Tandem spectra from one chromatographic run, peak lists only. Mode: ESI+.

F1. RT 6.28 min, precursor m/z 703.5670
158.9647;11.8  184.0746;100.0  185.0833;6.8  186.0780;7.3  200.9528;6.4  213.0971;8.8
216.1194;7.9  226.9518;20.2  260.9088;6.2  300.8973;7.1  349.2842;6.2  384.0921;6.7
438.1917;9.0  502.0227;7.1  560.5016;12.1  579.5230;8.1  629.2859;7.6  658.4805;11.2

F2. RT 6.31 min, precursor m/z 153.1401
81.7425;3.9  93.0452;5.2  96.0793;16.3  153.1375;100.0

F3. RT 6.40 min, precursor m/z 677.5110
198.9723;5.5  200.9525;8.3  226.9493;6.9  308.2951;14.1  326.3057;19.1  327.3115;5.9
336.9247;10.3  426.2877;5.5  435.2816;8.0  477.1929;5.3  520.5062;16.7  526.1918;5.3
536.5040;9.8  538.5196;100.0  539.4827;5.9  539.5216;22.6  630.6052;6.0  677.5173;52.1

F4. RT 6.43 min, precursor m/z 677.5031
82.9462;5.8  200.9510;36.4  288.8576;4.8  326.3087;9.7  327.3072;7.7  338.3358;11.2
348.2591;5.7  407.1583;5.2  435.2821;8.4  520.5048;7.7  536.5126;7.0  538.5197;100.0
539.5244;39.4  540.5258;6.9  572.4595;5.1  590.4775;7.0  591.4820;8.5  677.5044;72.4

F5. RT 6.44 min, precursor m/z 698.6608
106.0308;4.1  138.0588;6.5  168.0684;4.7  184.0746;45.6  186.0785;4.2  226.9505;19.9
312.8574;3.9  359.1859;6.1  360.3264;100.0  361.3268;31.9  362.8567;3.9  365.1368;4.8
379.1452;4.6  394.9088;4.4  553.5519;5.1  554.5500;6.7  658.4872;12.8  669.4754;7.4

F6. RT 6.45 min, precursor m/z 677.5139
95.0854;10.7  128.1089;10.2  200.9526;16.9  264.2669;6.1  312.2873;8.0  321.3178;8.9
326.3055;7.8  336.9238;5.6  337.2342;6.2  436.2790;7.9  483.3666;5.4  520.5131;7.1
538.5181;100.0  539.5242;37.3  540.5276;13.2  590.4702;15.2  591.4861;5.4  677.5115;63.3

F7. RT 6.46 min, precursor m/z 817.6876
90.9773;14.1  184.0750;100.0  185.0735;9.1  205.0524;8.2  226.9463;11.0  272.9480;7.3
274.9274;7.2  297.6975;8.2  321.1418;7.8  336.9315;10.6  390.2057;8.1  422.8801;7.5
485.2682;6.3  503.5134;9.7  515.1209;6.6  527.2746;7.8  558.2880;6.3  618.9395;6.3

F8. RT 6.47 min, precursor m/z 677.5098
123.1255;5.5  200.9531;15.3  264.2709;11.6  268.9368;6.6  303.3104;4.4  308.0461;4.5
308.2929;8.7  326.3054;8.0  373.2791;7.0  411.9303;4.6  435.2875;10.6  520.5015;5.1
536.5031;6.5  538.5184;100.0  539.5248;29.8  540.5360;7.0  590.4769;16.2  677.5089;63.5

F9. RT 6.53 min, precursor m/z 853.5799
158.9637;12.1  186.0769;14.9  202.9142;11.1  226.9503;26.0  305.9848;16.7  366.1483;11.9
378.9073;30.3  379.9116;10.1  478.7917;11.6  493.2841;11.1  504.6529;10.1  509.9457;10.4
579.5001;10.1  670.6071;13.4  671.6224;11.9  787.0193;14.1  794.6077;10.4  853.5800;100.0

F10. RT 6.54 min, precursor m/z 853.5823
128.9505;9.6  174.9511;13.9  202.1189;12.0  226.9486;21.6  238.0272;12.0  280.1151;12.0
310.9251;17.6  378.9196;19.9  511.8658;9.4  530.8820;11.6  534.2890;10.5  550.5083;11.1
579.9059;13.1  671.6154;13.1  714.1833;12.0  727.0089;12.2  738.4957;9.6  853.5831;100.0

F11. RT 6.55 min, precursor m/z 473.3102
80.9518;11.3  96.0885;16.3  128.9554;9.0  171.1161;9.7  177.9501;9.0  180.9282;8.0
200.9471;18.2  217.0779;7.3  252.8787;12.5  307.1061;7.1  335.9988;8.5  336.2157;8.7
415.3047;35.4  415.3797;8.5  416.3093;16.3  437.2589;7.3  471.1804;9.7  473.3119;100.0

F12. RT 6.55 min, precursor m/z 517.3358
89.0608;10.8  127.1121;7.2  128.9520;5.8  184.8895;12.8  200.9539;5.4  202.9105;6.8
240.8368;5.2  285.2538;5.6  302.1224;4.1  317.2056;6.2  459.3262;39.8  460.3253;5.0
461.3305;7.0  473.1560;7.2  486.3094;8.1  515.2816;7.9  517.3359;100.0

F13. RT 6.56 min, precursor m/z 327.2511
81.0739;9.4  90.9770;10.0  101.0412;6.1  109.0992;7.8  128.9491;6.8  162.0679;5.1
181.0767;6.8  184.8887;6.1  218.8863;7.2  234.2189;8.0  245.8798;6.8  327.2518;100.0

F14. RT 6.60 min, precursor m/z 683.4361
120.9674;8.6  121.0643;6.0  183.1449;7.6  202.0882;7.1  245.0763;7.4  284.2876;8.1
311.3148;6.7  312.2877;5.6  355.2683;6.0  388.8273;5.6  409.3180;5.6  538.5159;27.3
539.5159;24.0  540.5331;12.4  541.5338;9.1  680.4168;10.5  680.5021;8.5  683.4369;100.0

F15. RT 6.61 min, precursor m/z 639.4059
109.1025;5.7  121.0749;6.7  128.9547;6.0  186.1254;6.7  226.9500;5.9  230.9662;10.1
274.2912;9.1  283.2547;8.4  309.1521;6.0  366.0152;9.9  368.8870;6.8  375.2090;8.3
412.2676;5.9  437.2638;7.5  464.3322;7.1  492.0368;6.0  495.4350;8.2  639.4135;100.0

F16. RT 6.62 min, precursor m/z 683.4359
95.0890;8.6  128.9609;8.9  211.0994;7.9  222.0339;7.5  248.0620;8.9  284.9247;7.4
314.2924;7.7  326.3171;9.4  330.1802;9.2  355.2648;8.4  400.9977;9.1  458.8621;8.6
499.1716;12.2  520.5007;7.4  538.5207;31.0  539.5242;40.9  544.4659;10.6  683.4331;100.0

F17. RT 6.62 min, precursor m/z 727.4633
86.0950;6.3  128.9590;8.7  146.9789;9.7  164.0079;9.3  184.0750;100.0  252.8779;20.3
264.2660;10.7  378.3048;6.8  500.1047;6.6  542.4905;28.6  543.4755;7.8  666.4838;36.9
667.4749;8.7  667.5120;13.3  724.5127;8.1  725.4907;7.6  725.5558;11.8  727.4664;41.2

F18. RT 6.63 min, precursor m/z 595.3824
119.0877;8.5  128.9588;10.5  138.0534;8.7  184.8893;25.2  188.0690;10.9  217.1154;10.5
226.9533;18.3  232.2767;8.3  252.8807;24.5  258.9595;9.6  310.3109;10.7  311.3011;11.9
337.6739;8.9  340.3510;9.4  484.3179;10.2  509.2715;14.9  563.8472;9.6  595.3823;100.0

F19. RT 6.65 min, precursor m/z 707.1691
124.9998;7.2  158.9650;4.4  184.0742;100.0  185.0767;13.9  186.0779;5.5  200.9513;6.5
226.9547;4.9  227.9475;3.6  341.2669;14.1  437.2171;3.8  548.5535;3.5  565.5372;3.1
566.5527;8.9  567.4965;4.5  707.1692;7.8

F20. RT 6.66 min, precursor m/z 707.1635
184.0735;100.0  185.0764;4.9  200.9529;3.3  341.2675;8.4  566.5402;4.1  707.1672;19.7

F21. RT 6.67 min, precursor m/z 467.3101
112.9590;9.3  132.1015;12.8  165.0429;9.8  191.1040;12.1  267.1162;9.6  288.0376;15.4
294.3164;11.3  302.8502;9.3  312.3280;11.6  351.2571;9.6  362.3047;13.9  399.7829;12.3
407.3564;10.8  425.1375;9.3  443.8220;10.1  464.3119;11.8  465.4411;10.1  467.3099;100.0

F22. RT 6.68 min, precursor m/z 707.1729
86.0957;5.1  98.9853;3.1  123.1190;5.1  125.0011;8.1  184.0730;100.0  185.0778;13.7
186.0791;6.0  200.9538;10.7  226.9515;5.1  336.9314;4.4  341.2674;17.5  365.8376;3.7
548.5371;3.6  564.5391;4.8  566.5559;5.7  567.5522;3.3  705.4849;3.2  707.1686;15.5

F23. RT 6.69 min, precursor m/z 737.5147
167.9805;4.1  184.0750;100.0  185.0776;7.8  264.2652;3.1  469.2740;7.6  737.5219;55.5

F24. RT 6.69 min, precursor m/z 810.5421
83.0829;19.7  184.0726;37.1  200.9528;29.5  220.0383;14.9  226.8799;12.2  226.9528;22.8
227.9190;13.1  264.9262;21.0  336.9244;30.3  404.9182;21.0  469.2821;12.7  472.9005;13.1
537.4914;100.0  538.4942;57.9  539.4995;11.8  737.5193;11.8  738.5122;36.5  806.5109;16.2

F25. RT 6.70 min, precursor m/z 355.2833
78.0056;6.4  80.9994;7.3  85.1073;6.6  95.0854;11.1  101.0052;8.6  111.1167;7.5
121.1059;6.6  133.0723;11.6  137.0644;5.8  155.0739;7.5  158.9931;6.7  159.1195;5.8
173.1377;8.1  184.0691;6.9  203.1349;9.8  249.1762;7.5  252.2234;7.5  355.2818;100.0

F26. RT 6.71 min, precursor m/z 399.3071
83.0613;6.8  85.0694;7.8  113.0723;10.6  135.1179;4.9  155.0814;9.7  159.1198;6.3
175.1156;7.8  184.0810;7.4  185.8977;8.9  244.1358;8.9  316.1564;5.9  322.1461;7.6
329.9883;11.2  333.1982;9.9  354.1881;7.0  364.2856;7.0  397.2133;6.1  399.3083;100.0

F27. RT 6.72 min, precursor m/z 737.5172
125.0013;3.4  184.0744;100.0  185.0777;10.6  185.9911;14.7  190.9228;3.3  204.0876;3.0
226.9466;4.8  734.5820;5.1  735.5112;4.3  737.5156;83.0

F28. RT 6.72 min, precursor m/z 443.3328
90.9774;4.9  128.9524;4.0  165.0937;6.7  175.1497;10.2  179.1129;4.9  181.9631;6.2
198.0409;6.9  210.0505;8.2  226.1063;6.5  242.0896;6.5  301.1420;5.7  443.3333;100.0

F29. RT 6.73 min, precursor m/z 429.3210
86.1012;4.1  90.9776;70.7  151.0279;4.4  153.1436;2.3  158.9655;25.1  170.0968;3.5
178.9870;4.3  184.8908;5.9  206.0828;3.8  226.9555;3.5  346.7761;2.6  389.1775;2.9
429.3194;100.0

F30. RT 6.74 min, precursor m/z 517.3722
89.0820;16.0  107.0386;8.9  120.9863;9.5  174.9546;6.9  184.8895;17.6  258.2681;8.7
264.2740;26.0  264.9309;8.1  271.1958;9.7  273.1684;8.7  275.2761;8.7  282.2865;8.3
283.2599;6.9  285.2817;12.2  295.0241;7.1  361.2700;11.2  431.9485;7.9  517.3694;100.0

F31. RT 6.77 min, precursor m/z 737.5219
138.9788;3.5  167.9881;4.5  184.0739;100.0  185.0758;9.6  185.9889;15.6  186.0784;4.1
226.9529;9.9  264.2663;5.6  264.9268;4.7  469.2782;7.3  470.2763;6.8  511.2957;7.2
558.4797;3.6  605.6217;4.3  673.6333;4.6  694.4680;7.4  735.4775;8.6  737.5184;68.1

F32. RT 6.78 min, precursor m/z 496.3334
83.0642;13.8  86.0992;15.9  90.9775;69.6  158.9638;100.0  184.0712;9.6  198.1163;10.3
226.9525;50.4  237.0688;10.3  244.8388;20.6  280.1231;12.9  360.2697;14.5  362.8332;10.8
369.3521;9.4  405.3262;10.3  433.3307;9.4  476.5577;9.4  477.2997;10.1  494.4049;10.5

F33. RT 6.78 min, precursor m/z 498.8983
83.0591;15.3  90.9774;100.0  143.1233;11.5  145.0086;9.8  158.9675;62.7  171.0148;9.5
176.0297;11.2  184.8895;21.7  226.8792;11.7  226.9524;60.4  294.8698;11.0  366.0168;11.5
367.3358;10.3  369.3483;10.0  453.2640;9.8  496.3307;57.8  496.8264;32.9  497.3307;9.3

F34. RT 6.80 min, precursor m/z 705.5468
86.0960;6.4  90.9785;6.1  158.9633;15.0  184.0735;100.0  185.0736;11.3  200.9519;16.6
226.8735;3.4  226.9513;48.1  280.3004;6.7  320.2954;6.1  322.3090;5.7  340.3146;4.4
341.2705;3.9  362.8483;5.5  362.9276;7.4  564.5363;41.4  565.5366;21.3  566.5405;14.0

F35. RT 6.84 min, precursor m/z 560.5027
90.9775;4.6  128.9563;5.0  184.0761;5.3  190.9259;8.3  219.1287;4.7  224.8841;6.3
226.9589;10.3  264.2726;11.5  280.2978;4.9  350.8235;6.2  365.3881;5.0  420.2131;6.1
516.5108;5.8  526.2324;5.5  530.0740;5.7  539.5510;5.8  557.5799;8.0  560.5038;100.0

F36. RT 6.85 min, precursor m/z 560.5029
90.9783;3.4  158.9650;3.7  162.9818;3.4  184.8879;11.9  216.1173;3.6  226.9521;6.5
280.2826;3.4  282.2875;6.8  289.1007;3.8  291.1519;4.2  299.1308;3.8  326.0951;3.5
425.0162;3.0  450.3160;4.7  521.5193;2.9  557.5822;2.9  558.4080;3.6  560.5031;100.0

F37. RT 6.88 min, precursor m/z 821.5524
90.9777;14.3  95.0876;11.5  158.9668;12.6  184.0734;100.0  185.0797;15.0  200.9510;11.6
226.9549;25.7  264.2655;11.2  344.8743;9.8  483.2889;11.6  484.3102;10.3  550.3027;10.3
550.5195;17.4  620.5923;9.8  638.6169;18.5  639.6221;15.9  656.6199;15.3  821.5524;57.1

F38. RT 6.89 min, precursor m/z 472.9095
90.9798;10.6  133.9823;7.7  184.8970;13.0  186.8934;8.4  200.9544;42.8  201.9558;6.5
203.0677;8.3  207.0602;8.4  213.0030;6.7  250.1859;6.9  268.9930;7.3  288.1035;8.1
358.1549;9.0  407.2543;6.7  414.2239;6.9  427.3131;9.6  470.3730;12.7  471.3297;100.0

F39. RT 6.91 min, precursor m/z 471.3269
83.0613;26.5  122.0691;14.8  128.9564;23.1  199.1877;10.0  199.9995;13.8  200.9522;100.0
230.2482;13.4  233.0520;14.8  236.1481;15.5  247.8974;14.8  262.8546;14.8  265.2733;11.4
301.1843;18.3  383.2915;12.8  403.0288;11.0  407.2182;10.3  416.1025;12.4  466.3089;10.3

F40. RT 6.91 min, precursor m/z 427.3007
90.9760;100.0  103.0471;7.5  104.9953;6.1  131.0472;6.3  135.1180;7.8  155.1228;6.3
158.9653;75.1  166.0848;5.2  184.8902;4.6  189.0021;5.1  193.0860;4.9  226.9547;23.8
315.1273;5.4  316.1096;8.1  324.3283;4.8  384.2364;6.0  425.1850;4.9  427.2984;72.5

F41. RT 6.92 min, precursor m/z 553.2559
90.9766;4.0  203.1044;2.2  216.9276;2.2  252.2671;4.6  264.2733;6.4  265.2702;3.8
266.2801;2.7  268.2650;2.7  269.3055;2.2  278.2873;2.7  298.3438;2.2  326.3171;2.5
420.1855;3.3  481.3306;3.7  534.5179;2.6  550.6234;23.4  551.6342;12.5  553.2571;100.0

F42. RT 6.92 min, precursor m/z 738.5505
124.9996;2.9  167.9811;8.3  184.0748;30.4  185.0795;2.1  185.9903;4.1  200.9525;6.9
226.9534;2.1  227.9559;4.2  237.0752;2.2  336.9249;2.2  458.3674;2.0  469.2835;2.4
558.4880;3.8  576.5153;1.8  672.6255;1.8  691.5067;2.3  735.4880;3.8  738.5454;100.0

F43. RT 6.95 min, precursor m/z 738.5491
124.9987;1.0  158.9666;0.7  167.9816;1.6  184.0748;7.4  185.0768;1.1  185.9926;1.5
226.9500;1.5  469.2805;0.8  484.3251;1.4  558.4904;0.7  576.4946;1.3  672.6263;0.9
673.6213;1.0  682.4768;1.1  735.4944;2.6  735.5511;0.8  736.5034;1.3  738.5490;100.0

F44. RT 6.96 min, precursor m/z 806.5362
119.0895;4.0  158.9638;9.2  184.0725;13.2  200.9525;5.8  226.9529;5.8  265.2786;4.5
362.9305;7.4  364.2807;4.2  483.2995;3.6  537.4908;9.3  672.6164;5.3  672.6641;5.8
693.5530;3.7  737.5219;30.2  738.5488;100.0  739.5457;32.2  740.5562;13.3  803.5250;6.1

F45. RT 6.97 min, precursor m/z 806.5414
158.9649;4.2  184.0735;4.1  184.1009;4.2  185.9879;4.1  200.9516;6.4  226.9505;6.4
336.9263;3.7  537.4934;17.0  538.4929;6.0  672.6190;4.0  673.6314;3.7  735.4872;3.6
737.5221;23.6  738.5491;100.0  739.5535;37.4  740.5521;11.1  760.5198;4.4  804.6506;4.2

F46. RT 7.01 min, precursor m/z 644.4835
90.9755;6.3  124.9754;5.7  200.9481;8.5  224.8692;5.2  226.9537;8.7  242.9631;5.3
254.2615;5.2  311.2949;7.6  327.2411;6.3  430.9198;5.5  442.3201;8.3  559.4286;7.1
576.3672;10.4  576.4969;100.0  577.5040;54.1  578.4991;17.7  614.3590;5.5  641.9471;5.3

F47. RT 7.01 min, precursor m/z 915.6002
90.9769;4.8  158.9646;13.4  200.9554;6.2  226.9508;46.6  264.9270;5.6  320.8610;3.9
336.9287;3.6  404.9146;3.6  586.1172;3.9  650.8596;3.4  659.3550;7.9  749.5008;3.2
754.5792;3.6  848.6564;4.8  849.6766;4.2  897.3978;3.4  913.7947;3.5  915.6028;100.0

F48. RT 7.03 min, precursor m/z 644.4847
105.0677;3.1  128.9563;6.2  158.9639;3.8  184.8919;5.2  200.9509;3.9  226.9486;3.3
242.9392;3.1  310.9326;3.0  317.1968;3.2  342.2387;6.2  576.4985;100.0  577.5045;23.4
578.5040;9.0  598.4805;3.8  621.3966;5.5  641.3536;3.3  641.9340;5.1

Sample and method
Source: Prevotella disiens
Acquired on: maXis
Preparation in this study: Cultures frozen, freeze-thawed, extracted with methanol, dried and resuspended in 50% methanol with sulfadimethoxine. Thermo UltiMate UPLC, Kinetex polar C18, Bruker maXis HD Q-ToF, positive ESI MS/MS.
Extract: methanol
Method: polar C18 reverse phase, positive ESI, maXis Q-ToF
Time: 72 h anaerobic incubation
Strain: Prevotella disiens DNF00882
Material: bacterial culture
Medium: fecal culture medium with bile salts
Data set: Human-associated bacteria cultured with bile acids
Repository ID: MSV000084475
